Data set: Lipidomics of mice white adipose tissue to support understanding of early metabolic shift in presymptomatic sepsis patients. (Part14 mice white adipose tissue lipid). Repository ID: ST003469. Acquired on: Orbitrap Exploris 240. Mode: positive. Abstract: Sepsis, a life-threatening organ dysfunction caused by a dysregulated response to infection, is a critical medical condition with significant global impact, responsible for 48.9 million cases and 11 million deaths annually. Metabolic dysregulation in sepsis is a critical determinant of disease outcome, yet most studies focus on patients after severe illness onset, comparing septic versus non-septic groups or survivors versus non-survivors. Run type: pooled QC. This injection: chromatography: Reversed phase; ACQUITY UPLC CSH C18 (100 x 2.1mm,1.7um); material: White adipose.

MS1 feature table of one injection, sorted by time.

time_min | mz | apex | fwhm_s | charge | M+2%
10.43 | 928.249 | 2.9e6 | 10 | 1 | -
10.43 | 803.285 | 2.1e6 | 8 | - | -
10.43 | 762.237 | 1.7e6 | 9 | - | -
10.43 | 1133.201 | 1.5e6 | 5 | - | -
10.43 | 1150.305 | 1.0e6 | 9 | 1 | -
10.43 | 554.176 | 9.9e5 | 50 | - | -
10.43 | 931.204 | 8.2e5 | 3 | - | -
10.43 | 1148.217 | 7.7e5 | 4 | - | -
10.43 | 739.550 | 6.6e5 | 5 | - | -
10.44 | 746.259 | 1.6e6 | 8 | - | -
10.44 | 954.281 | 1.4e6 | 8 | - | -
10.44 | 816.299 | 9.6e5 | 4 | - | -
10.45 | 1160.232 | 5.2e6 | 8 | - | -
10.45 | 890.283 | 2.3e6 | 5 | 1 | -
10.45 | 804.283 | 1.9e6 | 7 | - | -
10.45 | 956.281 | 1.3e6 | 6 | - | -
10.45 | 654.509 | 1.0e6 | 5 | - | -
10.46 | 1104.171 | 8.4e6 | 9 | 1 | 93
10.46 | 862.251 | 8.3e6 | 8 | 1 | 75
10.46 | 1161.233 | 6.3e6 | 8 | 1 | 78
10.46 | 855.149 | 4.1e6 | 10 | 1 | 77
10.46 | 876.266 | 4.0e6 | 7 | 1 | 69
10.46 | 802.284 | 2.7e6 | 10 | - | -
10.46 | 891.212 | 1.5e6 | 6 | - | -
10.46 | 388.394 | 1.3e6 | 57 | - | -
10.47 | 982.313 | 4.0e6 | 10 | 1 | 67
10.47 | 893.212 | 1.1e6 | 5 | - | -
10.48 | 967.247 | 2.1e6 | 4 | - | -
10.49 | 744.261 | 3.8e6 | 10 | - | -
10.49 | 745.262 | 3.0e6 | 11 | - | -
10.50 | 801.161 | 1.8e6 | 5 | - | -
10.51 | 966.250 | 7.8e6 | 11 | - | -
10.51 | 1039.315 | 5.7e6 | 15 | - | -
10.51 | 860.236 | 2.8e6 | 10 | 1 | -
10.51 | 839.173 | 2.1e6 | 10 | - | -
10.51 | 249.818 | 1.8e6 | 5 | - | -
10.51 | 892.213 | 1.4e6 | 8 | - | -
10.52 | 1012.305 | 2.8e6 | 13 | 1 | -
10.52 | 999.078 | 2.3e6 | 5 | - | -
10.52 | 503.107 | 2.1e6 | 11 | - | -
10.52 | 841.217 | 2.0e6 | 7 | - | -
10.53 | 429.089 | 4.8e6 | 12 | 1 | -
10.53 | 821.191 | 3.8e6 | 10 | 1 | -
10.53 | 718.575 | 3.7e6 | 10 | - | -
10.53 | 249.568 | 2.2e6 | 13 | - | -
10.53 | 283.030 | 1.9e6 | 10 | - | -
10.53 | 269.978 | 1.8e6 | 14 | - | -
10.54 | 203.086 | 8.7e6 | 12 | - | -
10.54 | 308.026 | 4.7e6 | 8 | - | -
10.54 | 360.029 | 4.3e6 | 10 | - | -
10.54 | 983.266 | 3.4e6 | 11 | - | -
10.54 | 249.826 | 2.6e6 | 12 | - | -
10.54 | 1051.298 | 2.3e6 | 7 | - | -
10.54 | 227.449 | 2.2e6 | 12 | - | -
10.54 | 361.025 | 2.0e6 | 13 | - | -
10.54 | 344.976 | 1.6e6 | 6 | - | -
10.56 | 268.978 | 7.7e6 | 12 | - | -
10.56 | 285.010 | 6.5e6 | 12 | - | -
10.56 | 371.101 | 5.4e6 | 13 | 1 | -
10.56 | 1032.316 | 4.3e6 | 10 | - | -
10.56 | 445.120 | 3.7e6 | 10 | - | -
10.56 | 999.504 | 3.2e6 | 7 | - | -
10.56 | 227.022 | 3.1e6 | 10 | - | -
10.56 | 266.999 | 2.1e6 | 10 | - | -
10.56 | 519.139 | 1.3e6 | 8 | - | -
10.57 | 357.067 | 2.8e6 | 9 | - | -
10.57 | 250.076 | 2.7e6 | 13 | - | -
10.57 | 968.249 | 2.2e6 | 7 | - | -
10.57 | 415.037 | 2.2e6 | 12 | - | -
10.57 | 250.325 | 2.1e6 | 10 | - | -
10.57 | 281.051 | 2.1e6 | 14 | - | -
10.57 | 248.059 | 2.1e6 | 12 | - | -
10.58 | 225.043 | 4.2e6 | 10 | - | -
10.58 | 341.018 | 1.9e6 | 12 | - | -
10.58 | 388.394 | 1.6e6 | 5 | - | -
10.59 | 1025.301 | 6.7e6 | 11 | - | -
10.59 | 998.465 | 5.4e6 | 12 | 1 | 92
10.59 | 1024.303 | 3.3e6 | 10 | - | -
10.59 | 1000.501 | 2.6e6 | 10 | - | -
10.59 | 1014.304 | 2.4e6 | 14 | - | -
10.59 | 1007.232 | 2.2e6 | 4 | - | -
10.59 | 1050.303 | 2.0e6 | 12 | - | -
10.59 | 227.452 | 1.9e6 | 9 | - | -
10.59 | 250.318 | 1.6e6 | 12 | - | -
10.60 | 249.577 | 3.5e6 | 12 | - | -
10.60 | 1045.333 | 2.6e6 | 13 | - | -
10.61 | 967.248 | 3.8e6 | 7 | - | -
10.61 | 223.064 | 2.3e6 | 13 | - | -
10.61 | 1054.279 | 1.8e6 | 9 | - | -
10.62 | 818.279 | 2.7e6 | 24 | - | -
10.62 | 765.578 | 2.4e6 | 7 | - | -
10.62 | 751.560 | 1.9e6 | 7 | - | -
10.63 | 682.487 | 2.0e6 | 8 | - | -
10.63 | 1054.425 | 1.1e6 | 5 | - | -
10.65 | 744.554 | 6.0e6 | 12 | 1 | -
10.65 | 764.574 | 4.6e6 | 7 | - | -
10.65 | 774.601 | 4.3e6 | 14 | 1 | -
10.65 | 1049.302 | 1.2e6 | 5 | - | -
10.66 | 708.512 | 7.2e6 | 9 | 1 | 15
10.66 | 722.528 | 5.2e6 | 8 | 1 | -
10.66 | 750.558 | 2.3e6 | 10 | - | -
10.66 | 686.440 | 1.8e6 | 3 | - | -
10.66 | 820.279 | 1.5e6 | 20 | - | -
10.66 | 1104.265 | 1.5e6 | 5 | - | -
10.67 | 701.410 | 1.8e6 | 7 | 1 | -
10.67 | 778.231 | 1.4e6 | 50 | - | -
10.67 | 1398.991 | 1.1e6 | 5 | 1 | -
10.69 | 685.435 | 2.3e6 | 8 | - | -
10.69 | 819.279 | 1.6e6 | 20 | - | -
10.69 | 929.253 | 1.0e6 | 9 | - | -
10.69 | 1162.231 | 8.9e5 | 7 | - | -
10.70 | 1103.267 | 2.1e6 | 12 | - | -
10.70 | 748.585 | 1.0e6 | 8 | - | -
10.70 | 744.261 | 8.3e5 | 14 | - | -
10.71 | 777.233 | 1.3e6 | 27 | - | -
10.71 | 983.316 | 8.9e5 | 5 | - | -
10.71 | 1075.296 | 6.4e5 | 11 | - | -
10.72 | 810.601 | 6.6e5 | 6 | - | -
10.73 | 794.569 | 1.8e6 | 10 | 1 | -
10.73 | 928.259 | 1.6e6 | 18 | - | -
10.73 | 629.196 | 9.5e5 | 120 | - | -
10.74 | 950.201 | 1.4e6 | 9 | - | -
10.74 | 704.212 | 1.2e6 | 81 | 1 | -
10.75 | 796.621 | 1.7e6 | 11 | 1 | -
10.76 | 951.199 | 1.4e6 | 9 | 1 | -
10.76 | 1010.251 | 6.6e5 | 5 | - | -
10.77 | 1013.262 | 4.4e6 | 10 | 1 | 52
10.77 | 1012.261 | 4.3e6 | 10 | - | -
10.77 | 1042.296 | 2.6e6 | 8 | - | -
10.77 | 1005.166 | 6.6e5 | 8 | 1 | -
10.78 | 1040.304 | 2.6e6 | 7 | - | -
10.78 | 1044.292 | 1.3e6 | 10 | 1 | -
10.78 | 936.305 | 8.9e5 | 8 | 1 | 73
10.80 | 949.200 | 1.5e6 | 12 | - | -
10.81 | 1007.164 | 7.0e5 | 9 | 1 | -
10.83 | 540.535 | 1.6e6 | 10 | 1 | -
10.83 | 594.509 | 6.6e5 | 9 | - | -
10.87 | 238.099 | 1.1e6 | 148 | - | -
10.90 | 703.214 | 1.3e6 | 121 | - | -
10.90 | 855.150 | 6.9e5 | 8 | 1 | -
10.92 | 744.591 | 5.6e6 | 14 | 1 | -
10.92 | 862.252 | 2.6e6 | 12 | 1 | 69
10.94 | 819.192 | 1.3e6 | 10 | - | -
10.94 | 1120.220 | 7.9e5 | 10 | 1 | 41
10.94 | 1118.220 | 7.4e5 | 12 | - | -
10.94 | 894.187 | 6.5e5 | 27 | - | -
10.95 | 817.193 | 2.0e6 | 10 | - | -
10.95 | 614.484 | 9.6e5 | 12 | - | -
10.95 | 629.454 | 8.7e5 | 12 | 1 | -
10.96 | 876.266 | 1.1e6 | 10 | 1 | -
10.96 | 1312.251 | 6.3e5 | 18 | - | -
10.97 | 608.525 | 7.2e6 | 9 | 1 | 10
10.97 | 910.217 | 2.7e6 | 10 | 1 | 80
10.97 | 1040.332 | 1.8e6 | 20 | 1 | 97
10.97 | 1164.227 | 1.0e6 | 12 | - | -
10.97 | 702.469 | 7.5e5 | 10 | - | -
10.97 | 1229.988 | 7.1e5 | 9 | 1 | -
10.97 | 1044.317 | 6.6e5 | 16 | 1 | -
10.97 | 630.193 | 6.2e5 | 89 | - | -
10.98 | 613.480 | 1.9e6 | 12 | - | -
10.98 | 818.195 | 1.6e6 | 9 | - | -
10.98 | 722.596 | 7.9e5 | 11 | - | -
10.98 | 634.630 | 6.3e5 | 6 | - | -
10.99 | 1256.003 | 8.3e6 | 10 | 1 | -
10.99 | 337.274 | 3.7e6 | 8 | 1 | -
10.99 | 678.549 | 1.2e6 | 8 | 1 | -
10.99 | 691.607 | 1.2e6 | 10 | 1 | -
10.99 | 1259.013 | 1.1e6 | 9 | 1 | -
10.99 | 648.555 | 8.7e5 | 10 | - | -
10.99 | 1119.221 | 7.6e5 | 12 | - | -
10.99 | 820.194 | 7.5e5 | 9 | 1 | -
11.00 | 1104.171 | 4.1e6 | 12 | 1 | 93
11.00 | 839.217 | 2.5e6 | 10 | 1 | -
11.00 | 1160.232 | 1.8e6 | 12 | 1 | -
11.01 | 599.503 | 3.3e6 | 9 | 1 | -
11.01 | 837.621 | 1.7e6 | 10 | 1 | -
11.01 | 701.466 | 1.6e6 | 9 | - | -
11.01 | 853.250 | 1.1e6 | 60 | - | -
11.02 | 720.590 | 7.0e6 | 11 | 1 | -
11.02 | 660.556 | 2.7e6 | 8 | 1 | -
11.02 | 690.603 | 2.0e6 | 10 | - | -
11.03 | 774.601 | 7.9e6 | 11 | 1 | 13
11.03 | 798.601 | 7.6e5 | 8 | 1 | -
11.04 | 1258.009 | 3.2e6 | 10 | - | -
11.04 | 836.616 | 2.6e6 | 10 | - | -
11.04 | 1132.201 | 1.0e6 | 14 | 1 | -
11.04 | 766.536 | 8.2e5 | 11 | - | -
11.04 | 1109.171 | 8.0e5 | 12 | 1 | -
11.04 | 649.560 | 7.3e5 | 8 | - | -
11.06 | 812.616 | 7.9e6 | 12 | 1 | 17
11.06 | 1100.266 | 7.5e6 | 24 | 1 | 104
11.06 | 1162.231 | 2.0e6 | 12 | 1 | -
11.06 | 776.234 | 1.6e6 | 16 | - | -
11.08 | 878.245 | 7.1e6 | 11 | 1 | 69
11.08 | 794.607 | 1.4e6 | 12 | 1 | -
11.09 | 801.161 | 1.1e6 | 8 | 1 | 58
11.11 | 630.509 | 6.3e5 | 9 | 1 | -
11.12 | 752.559 | 5.0e6 | 13 | 1 | 16
11.14 | 776.559 | 3.3e6 | 14 | 1 | 15
11.14 | 1178.188 | 9.8e5 | 12 | 1 | 101
11.14 | 224.128 | 9.5e5 | 143 | - | -
11.19 | 670.188 | 7.9e6 | 10 | 1 | 48
11.19 | 774.253 | 5.7e6 | 11 | 1 | 53
11.19 | 777.243 | 1.5e6 | 41 | - | -
11.19 | 1024.269 | 1.0e6 | 10 | 1 | -
11.21 | 968.206 | 7.1e6 | 11 | 1 | 89
11.23 | 1072.235 | 5.3e6 | 22 | 1 | 96
11.23 | 997.237 | 9.9e5 | 10 | - | -
11.23 | 996.237 | 9.0e5 | 10 | - | -
11.23 | 720.294 | 6.7e5 | 10 | - | -
11.26 | 1075.233 | 3.2e6 | 21 | 1 | 30
11.26 | 1086.250 | 2.2e6 | 22 | 1 | -
11.26 | 1089.250 | 1.3e6 | 23 | 1 | -
11.26 | 1065.133 | 8.7e5 | 22 | 1 | 108
11.34 | 746.605 | 2.7e6 | 23 | 1 | -
11.34 | 1148.306 | 2.2e6 | 12 | 1 | 106
11.34 | 824.617 | 7.7e5 | 13 | - | -
11.37 | 852.250 | 1.7e6 | 81 | - | -
11.39 | 800.617 | 1.8e6 | 16 | 1 | 18
11.39 | 776.232 | 1.4e6 | 12 | - | -
11.40 | 850.251 | 3.1e6 | 69 | 1 | -
11.42 | 630.509 | 9.3e5 | 12 | 1 | 14
11.45 | 818.194 | 2.7e6 | 11 | - | -
11.45 | 1222.325 | 1.8e6 | 14 | 1 | -
11.45 | 859.148 | 6.4e5 | 13 | - | -
11.45 | 821.191 | 6.3e5 | 11 | - | -
11.46 | 862.251 | 4.5e6 | 12 | 1 | 64
11.48 | 817.193 | 3.5e6 | 11 | - | -
11.48 | 855.149 | 2.6e6 | 12 | 1 | 80
11.48 | 819.192 | 2.2e6 | 11 | 1 | -
11.48 | 876.267 | 1.0e6 | 12 | 1 | 66
11.48 | 835.326 | 6.2e5 | 11 | 1 | -
11.53 | 865.250 | 1.5e6 | 12 | 1 | 20
11.58 | 596.525 | 9.9e5 | 10 | 1 | -
11.59 | 1058.256 | 3.2e6 | 13 | 1 | 105
11.59 | 1087.294 | 6.5e5 | 7 | 1 | -
11.62 | 1114.318 | 6.4e5 | 9 | 1 | 106
11.65 | 1012.265 | 9.5e5 | 13 | 1 | -
11.65 | 878.245 | 9.4e5 | 11 | 1 | 73
11.67 | 796.622 | 7.8e5 | 16 | - | -
11.67 | 1041.300 | 7.0e5 | 9 | 1 | 68
11.68 | 1014.265 | 7.9e5 | 14 | 1 | -
11.71 | 658.541 | 1.4e6 | 12 | 1 | -
11.71 | 663.496 | 6.4e5 | 11 | - | -
11.72 | 774.253 | 4.9e6 | 20 | 1 | 55
11.72 | 744.553 | 6.5e5 | 14 | - | -
11.78 | 1161.233 | 6.5e5 | 17 | - | -
11.79 | 1100.266 | 5.4e6 | 16 | 1 | 98
11.81 | 1104.174 | 1.4e6 | 18 | 1 | 95
11.81 | 1148.306 | 1.3e6 | 12 | 1 | 105
11.81 | 1090.247 | 6.5e5 | 19 | 1 | 26
11.82 | 660.556 | 2.0e6 | 11 | 1 | -
11.82 | 704.550 | 7.5e5 | 13 | 1 | -
11.82 | 1066.135 | 6.7e5 | 20 | - | -
11.82 | 1162.229 | 6.7e5 | 12 | - | -
11.83 | 1086.249 | 1.6e6 | 18 | 1 | 95
11.83 | 665.512 | 7.5e5 | 11 | 1 | -
11.85 | 702.543 | 7.0e6 | 13 | 1 | -
11.85 | 800.617 | 4.0e6 | 14 | 1 | -
11.85 | 1065.134 | 6.5e5 | 21 | - | -
11.85 | 1067.132 | 6.4e5 | 20 | 1 | 46
11.87 | 1119.222 | 1.0e6 | 15 | 1 | -
11.87 | 1089.249 | 9.9e5 | 18 | - | -
11.87 | 1118.222 | 9.1e5 | 14 | - | -
11.90 | 1072.235 | 4.6e6 | 16 | 1 | 87
11.91 | 770.569 | 1.0e6 | 13 | 1 | 15
11.92 | 622.541 | 1.1e6 | 13 | 1 | -
11.93 | 961.362 | 1.7e6 | 10 | 1 | 44
11.95 | 960.361 | 1.7e6 | 11 | - | -
11.96 | 1163.289 | 1.6e6 | 10 | 1 | 65
11.96 | 1162.290 | 1.3e6 | 10 | - | -
11.99 | 684.557 | 9.9e5 | 15 | 1 | -
12.00 | 1135.256 | 3.2e6 | 13 | 1 | 67
12.01 | 1134.255 | 2.8e6 | 13 | - | -
12.03 | 1191.317 | 1.6e6 | 12 | 1 | 64
12.03 | 1190.316 | 1.4e6 | 12 | - | -
12.04 | 1132.330 | 1.1e6 | 13 | 1 | -
12.04 | 839.635 | 9.6e5 | 15 | - | -
12.05 | 1076.273 | 1.4e6 | 14 | - | -
12.05 | 1078.268 | 1.3e6 | 14 | 1 | 40
12.08 | 752.559 | 8.1e6 | 13 | 1 | 13
12.08 | 838.632 | 1.8e6 | 15 | - | -
12.08 | 1077.272 | 1.4e6 | 14 | - | -
12.08 | 1134.330 | 1.1e6 | 13 | 1 | -
12.11 | 788.269 | 4.4e6 | 11 | 1 | 62
12.11 | 728.230 | 2.1e6 | 11 | 1 | 51
12.16 | 759.638 | 3.9e6 | 14 | 1 | 12
12.16 | 952.199 | 8.1e5 | 9 | 1 | 28
12.16 | 772.621 | 6.7e5 | 16 | - | -
12.17 | 1040.297 | 3.3e6 | 12 | 1 | 90
12.17 | 1011.250 | 7.4e5 | 12 | - | -
12.18 | 1006.167 | 3.6e6 | 12 | 1 | 60
12.18 | 990.235 | 1.9e6 | 11 | 1 | -
12.18 | 991.182 | 1.6e6 | 11 | 1 | 35
12.18 | 728.559 | 1.1e6 | 16 | 1 | -
12.18 | 785.653 | 9.0e5 | 12 | 1 | 24
12.18 | 989.183 | 8.0e5 | 9 | - | -
12.18 | 778.576 | 6.4e5 | 14 | 1 | -
12.19 | 1026.282 | 4.0e6 | 12 | 1 | 90
12.19 | 1005.166 | 3.5e6 | 12 | - | -
12.19 | 776.231 | 1.3e6 | 74 | - | -
12.19 | 949.199 | 1.3e6 | 10 | 1 | 90
12.19 | 990.187 | 1.0e6 | 12 | - | -
12.19 | 608.525 | 8.5e5 | 10 | 1 | -
12.22 | 989.240 | 5.1e6 | 12 | - | -
12.22 | 936.269 | 9.0e5 | 13 | - | -
12.22 | 937.270 | 8.5e5 | 10 | 1 | 57
12.23 | 712.289 | 8.3e5 | 11 | 1 | -
12.25 | 1009.165 | 1.6e6 | 16 | - | -
12.26 | 964.301 | 9.4e5 | 12 | 1 | -
12.27 | 764.608 | 8.4e5 | 12 | - | -
12.28 | 1075.232 | 1.6e6 | 12 | - | -
12.29 | 1072.234 | 2.7e6 | 13 | - | -
12.29 | 1010.166 | 1.1e6 | 15 | 1 | 51
12.30 | 762.601 | 6.6e6 | 15 | - | -
12.30 | 1100.266 | 5.9e6 | 12 | 1 | 99
12.30 | 1086.250 | 1.6e6 | 11 | 1 | 103
12.31 | 1076.227 | 8.3e5 | 12 | 1 | -
12.31 | 1071.219 | 6.7e5 | 10 | - | -
12.34 | 763.604 | 2.9e6 | 14 | - | -
12.34 | 1089.249 | 9.1e5 | 13 | - | -
12.35 | 740.266 | 3.5e6 | 10 | 1 | 50
12.35 | 1151.306 | 8.7e5 | 15 | 1 | -
12.35 | 1199.220 | 6.4e5 | 18 | 1 | -
12.36 | 1176.294 | 6.2e5 | 12 | - | -
12.38 | 1134.254 | 7.0e6 | 12 | 1 | 104
12.38 | 610.221 | 3.9e6 | 12 | 1 | 40
12.38 | 1148.308 | 1.2e6 | 16 | 1 | 109
12.38 | 1177.297 | 7.8e5 | 11 | 1 | 63
12.39 | 1190.316 | 2.3e6 | 13 | 1 | -
12.42 | 1162.285 | 1.6e6 | 11 | 1 | 106
12.43 | 622.221 | 6.5e5 | 10 | 1 | -
12.48 | 786.602 | 1.7e6 | 3 | 1 | -
12.48 | 760.586 | 1.4e6 | 3 | 1 | -
12.48 | 1072.306 | 8.1e5 | 3 | 1 | 108
12.49 | 834.259 | 2.7e6 | 14 | 1 | 69
12.50 | 837.256 | 1.1e6 | 14 | 1 | 21
12.52 | 702.568 | 7.4e5 | 10 | 1 | -
12.55 | 1011.327 | 2.0e6 | 11 | 1 | 49
12.56 | 1010.326 | 1.9e6 | 12 | - | -
12.59 | 938.285 | 3.7e6 | 10 | - | -
12.59 | 924.327 | 3.6e6 | 13 | - | -
12.59 | 429.089 | 9.0e5 | 12 | - | -
12.59 | 926.326 | 8.5e5 | 12 | - | -
12.60 | 299.062 | 2.8e6 | 12 | - | -
12.60 | 1049.205 | 1.1e6 | 12 | - | -
12.60 | 954.357 | 7.1e5 | 11 | - | -
12.61 | 939.285 | 3.6e6 | 11 | 1 | -
12.61 | 584.525 | 2.8e6 | 11 | 1 | -
12.61 | 589.480 | 2.4e6 | 11 | 1 | -
12.61 | 919.310 | 2.0e6 | 12 | - | -
12.61 | 605.454 | 1.2e6 | 10 | - | -
12.61 | 357.067 | 9.8e5 | 11 | - | -
12.61 | 878.276 | 8.0e5 | 8 | - | -
12.61 | 672.261 | 7.9e5 | 9 | - | -
12.61 | 225.043 | 6.3e5 | 11 | - | -
12.62 | 951.359 | 5.2e6 | 12 | 1 | 28
12.62 | 815.213 | 4.2e6 | 11 | 1 | -
12.62 | 359.028 | 2.1e6 | 12 | - | -
12.62 | 894.147 | 1.1e6 | 11 | - | -
12.62 | 445.120 | 1.1e6 | 14 | 1 | -
12.62 | 1087.249 | 1.0e6 | 12 | - | -
12.62 | 308.026 | 8.8e5 | 10 | - | -
12.62 | 415.037 | 8.6e5 | 14 | - | -
12.62 | 1028.177 | 8.4e5 | 9 | 1 | 84
12.63 | 934.347 | 6.0e6 | 11 | 1 | 64
12.63 | 1104.262 | 2.1e6 | 12 | - | -
12.63 | 915.231 | 2.0e6 | 13 | 1 | 31
12.63 | 285.010 | 1.6e6 | 10 | - | -
12.63 | 728.557 | 1.5e6 | 12 | 1 | -
12.63 | 906.314 | 1.1e6 | 12 | - | -
12.63 | 1089.251 | 8.1e5 | 10 | 1 | -
12.63 | 877.274 | 7.8e5 | 13 | - | -
12.63 | 1065.136 | 7.6e5 | 12 | 1 | 88
12.63 | 943.304 | 7.5e5 | 10 | - | -
12.64 | 933.324 | 2.2e6 | 12 | - | -
12.64 | 634.541 | 9.8e5 | 15 | - | -
12.64 | 832.241 | 7.6e5 | 11 | 1 | -
12.65 | 202.078 | 8.4e6 | 12 | 1 | -
12.65 | 1101.267 | 6.7e6 | 12 | 1 | 60
12.65 | 355.070 | 4.1e6 | 12 | 1 | -
12.65 | 892.389 | 3.6e6 | 9 | 1 | 73
12.65 | 817.213 | 3.0e6 | 10 | 1 | 24
12.65 | 937.345 | 2.4e6 | 11 | 1 | -
12.65 | 268.978 | 1.9e6 | 12 | - | -
12.65 | 203.086 | 1.8e6 | 11 | - | -
12.65 | 925.326 | 1.5e6 | 13 | - | -
12.65 | 360.029 | 9.1e5 | 9 | - | -
12.65 | 778.231 | 7.6e5 | 79 | - | -
12.65 | 223.578 | 6.7e5 | 10 | - | -
12.65 | 1051.160 | 6.4e5 | 12 | - | -
12.66 | 1100.266 | 5.8e6 | 12 | - | -
12.66 | 892.414 | 4.5e6 | 12 | 1 | 80
12.66 | 1072.235 | 2.0e6 | 14 | - | -
12.66 | 1088.251 | 1.1e6 | 12 | - | -
12.66 | 223.078 | 1.0e6 | 12 | - | -
12.66 | 223.328 | 7.5e5 | 10 | - | -
12.67 | 811.669 | 4.8e6 | 14 | 1 | 21
12.67 | 914.232 | 2.5e6 | 15 | - | -
12.67 | 1086.247 | 1.2e6 | 14 | - | -
